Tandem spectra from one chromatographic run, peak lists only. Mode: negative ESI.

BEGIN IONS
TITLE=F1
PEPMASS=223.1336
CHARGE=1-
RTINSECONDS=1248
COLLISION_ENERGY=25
132.927 11
144.890 13
146.898 17
161.884 26
162.893 37
177.126 12
179.071 27
179.107 28
181.123 24
190.888 28
223.133 100
END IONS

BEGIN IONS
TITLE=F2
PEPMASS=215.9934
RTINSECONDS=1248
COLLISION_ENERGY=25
144.008 2
215.993 100
END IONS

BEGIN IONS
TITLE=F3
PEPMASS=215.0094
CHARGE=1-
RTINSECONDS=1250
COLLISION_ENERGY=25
214.960 1
215.009 100
215.048 1
215.058 1
215.127 1
END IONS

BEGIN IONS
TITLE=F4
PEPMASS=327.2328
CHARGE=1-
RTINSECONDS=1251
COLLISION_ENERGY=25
75.008 39
146.937 60
209.848 28
222.800 32
283.244 100
301.225 35
END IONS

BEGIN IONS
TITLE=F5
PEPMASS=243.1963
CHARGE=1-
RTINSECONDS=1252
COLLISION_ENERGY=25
93.104 6
112.908 6
146.960 30
174.955 100
225.149 10
243.198 44
END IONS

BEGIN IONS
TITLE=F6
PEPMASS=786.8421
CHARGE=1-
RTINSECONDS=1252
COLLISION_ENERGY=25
105.116 32
118.960 34
174.955 79
227.141 80
242.943 100
283.263 35
301.223 75
310.930 33
378.921 36
396.416 38
END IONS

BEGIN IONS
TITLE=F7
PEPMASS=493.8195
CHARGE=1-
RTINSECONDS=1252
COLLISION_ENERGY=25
99.941 57
179.883 48
294.111 58
301.220 100
429.806 65
END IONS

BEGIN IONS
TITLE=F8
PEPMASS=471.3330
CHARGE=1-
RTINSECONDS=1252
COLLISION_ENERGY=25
112.984 72
203.047 65
224.141 66
228.920 65
301.230 100
END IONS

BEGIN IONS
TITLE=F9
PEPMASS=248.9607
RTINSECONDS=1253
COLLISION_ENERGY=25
112.985 100
END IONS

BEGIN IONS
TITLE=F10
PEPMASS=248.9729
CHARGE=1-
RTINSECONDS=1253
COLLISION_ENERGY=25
112.985 14
248.973 100
END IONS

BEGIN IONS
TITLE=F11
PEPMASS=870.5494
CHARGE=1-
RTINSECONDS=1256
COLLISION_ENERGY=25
112.985 100
115.935 13
174.901 10
249.776 11
253.071 12
301.208 15
301.239 16
302.221 12
373.191 13
479.199 13
582.816 13
655.094 15
764.423 14
END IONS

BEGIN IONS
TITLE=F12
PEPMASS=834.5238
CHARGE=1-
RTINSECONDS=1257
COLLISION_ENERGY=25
78.958 15
152.996 22
228.739 23
255.232 27
283.263 100
303.234 41
311.224 29
419.257 49
598.452 18
747.491 32
766.541 42
774.529 54
834.517 19
END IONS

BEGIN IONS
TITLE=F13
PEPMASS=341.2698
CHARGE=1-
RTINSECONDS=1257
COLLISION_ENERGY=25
75.007 100
283.263 39
297.242 46
301.232 30
END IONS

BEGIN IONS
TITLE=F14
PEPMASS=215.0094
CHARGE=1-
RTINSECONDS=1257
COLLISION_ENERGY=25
214.960 1
215.009 100
215.048 1
215.057 1
215.128 1
END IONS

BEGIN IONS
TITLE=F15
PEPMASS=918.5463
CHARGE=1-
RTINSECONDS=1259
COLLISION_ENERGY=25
100.078 23
112.985 100
286.923 25
703.645 27
END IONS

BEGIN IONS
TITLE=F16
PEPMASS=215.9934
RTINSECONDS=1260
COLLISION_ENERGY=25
144.008 2
157.863 1
215.993 100
END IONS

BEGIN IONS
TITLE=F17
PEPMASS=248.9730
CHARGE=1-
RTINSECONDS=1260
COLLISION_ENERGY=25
112.984 12
248.973 100
END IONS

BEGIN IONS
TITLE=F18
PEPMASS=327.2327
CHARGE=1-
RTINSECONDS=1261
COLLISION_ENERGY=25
75.007 45
98.985 37
110.946 40
168.062 39
231.196 41
269.210 38
283.242 100
END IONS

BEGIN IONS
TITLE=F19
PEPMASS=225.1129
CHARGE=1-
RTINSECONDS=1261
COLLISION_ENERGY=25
135.881 10
163.112 14
163.887 15
181.086 12
181.122 14
181.159 11
192.889 13
197.242 14
207.100 20
225.112 100
END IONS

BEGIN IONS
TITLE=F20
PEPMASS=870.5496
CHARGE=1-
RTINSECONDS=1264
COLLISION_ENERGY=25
110.945 30
112.984 100
130.830 20
301.225 79
END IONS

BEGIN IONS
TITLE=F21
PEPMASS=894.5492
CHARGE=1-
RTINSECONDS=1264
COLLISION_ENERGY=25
84.926 27
112.985 100
131.983 27
143.892 30
158.058 26
227.140 83
273.108 27
301.225 58
385.337 27
402.378 30
474.927 28
522.030 26
645.563 27
802.092 28
END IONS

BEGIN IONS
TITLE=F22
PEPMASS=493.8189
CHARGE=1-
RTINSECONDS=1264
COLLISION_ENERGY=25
283.140 82
301.212 100
315.247 95
401.807 95
END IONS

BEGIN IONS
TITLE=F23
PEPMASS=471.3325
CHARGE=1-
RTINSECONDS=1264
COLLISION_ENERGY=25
106.553 86
199.255 83
231.319 97
408.419 100
END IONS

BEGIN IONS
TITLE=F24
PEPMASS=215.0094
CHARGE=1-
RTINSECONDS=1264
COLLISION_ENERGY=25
214.960 1
215.009 100
215.048 1
215.058 1
215.128 1
END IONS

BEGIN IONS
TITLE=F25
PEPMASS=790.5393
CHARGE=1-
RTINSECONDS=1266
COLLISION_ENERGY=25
127.056 16
139.974 12
255.231 23
283.236 19
283.267 34
301.208 27
327.233 100
378.754 13
417.856 14
790.530 54
END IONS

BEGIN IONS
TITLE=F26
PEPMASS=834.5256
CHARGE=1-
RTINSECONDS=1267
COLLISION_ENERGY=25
135.077 33
152.995 53
283.264 94
301.222 100
303.234 49
323.650 34
419.254 93
637.072 32
774.531 47
END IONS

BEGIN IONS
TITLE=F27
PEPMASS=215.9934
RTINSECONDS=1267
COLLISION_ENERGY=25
144.008 2
215.993 100
END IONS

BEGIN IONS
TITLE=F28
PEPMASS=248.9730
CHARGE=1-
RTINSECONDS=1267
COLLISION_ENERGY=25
112.985 10
154.973 1
248.973 100
END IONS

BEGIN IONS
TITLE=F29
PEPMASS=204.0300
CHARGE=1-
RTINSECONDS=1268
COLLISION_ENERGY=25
97.906 26
149.029 24
161.892 40
204.030 100
END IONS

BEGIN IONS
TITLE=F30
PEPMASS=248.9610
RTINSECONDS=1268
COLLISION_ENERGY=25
112.985 100
154.973 9
END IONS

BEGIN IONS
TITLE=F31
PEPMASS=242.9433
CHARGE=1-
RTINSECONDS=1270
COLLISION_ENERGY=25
110.023 6
110.870 3
146.960 22
168.048 4
174.955 100
181.067 3
225.149 5
END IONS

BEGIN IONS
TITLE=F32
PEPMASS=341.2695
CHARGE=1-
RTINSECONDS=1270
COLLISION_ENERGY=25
75.007 100
110.948 20
112.871 19
165.152 20
226.822 20
283.265 22
297.242 57
END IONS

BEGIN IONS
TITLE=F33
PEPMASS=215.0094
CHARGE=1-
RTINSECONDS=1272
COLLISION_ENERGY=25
214.960 1
215.009 100
215.048 1
215.128 1
END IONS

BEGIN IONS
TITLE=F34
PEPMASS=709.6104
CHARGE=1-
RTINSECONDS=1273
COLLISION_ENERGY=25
77.599 82
105.589 96
169.122 93
301.226 100
305.142 96
END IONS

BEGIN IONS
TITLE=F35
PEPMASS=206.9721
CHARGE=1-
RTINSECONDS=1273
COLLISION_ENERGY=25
118.992 15
121.028 11
162.893 5
162.982 100
163.003 9
163.038 4
163.076 9
163.112 8
206.973 58
END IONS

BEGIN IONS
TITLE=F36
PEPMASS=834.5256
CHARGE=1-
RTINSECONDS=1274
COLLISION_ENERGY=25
94.970 34
152.995 45
168.056 46
258.087 35
283.264 100
301.213 47
303.232 87
369.811 31
373.272 37
389.222 36
419.255 56
747.492 72
834.517 63
END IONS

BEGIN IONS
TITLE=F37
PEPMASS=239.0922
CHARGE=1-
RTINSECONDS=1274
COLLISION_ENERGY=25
102.955 83
110.949 31
195.138 88
229.102 52
239.092 100
END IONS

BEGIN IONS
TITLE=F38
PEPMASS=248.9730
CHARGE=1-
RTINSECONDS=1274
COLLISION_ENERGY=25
112.985 8
154.973 1
248.973 100
END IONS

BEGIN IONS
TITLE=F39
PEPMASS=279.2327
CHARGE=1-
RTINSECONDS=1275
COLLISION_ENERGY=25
228.939 4
279.233 100
END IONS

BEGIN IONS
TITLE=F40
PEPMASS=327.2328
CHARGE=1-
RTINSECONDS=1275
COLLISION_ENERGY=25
234.738 19
269.214 18
276.828 17
283.244 42
301.196 40
301.236 49
327.229 100
END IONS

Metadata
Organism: Mus musculus
Mass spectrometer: Thermo Q Exactive Plus Orbitrap
Treatment: 24 h fasting, no NAC
Method: negative mode, reversed phase C18
Material: liver
Genotype: wild type
Sample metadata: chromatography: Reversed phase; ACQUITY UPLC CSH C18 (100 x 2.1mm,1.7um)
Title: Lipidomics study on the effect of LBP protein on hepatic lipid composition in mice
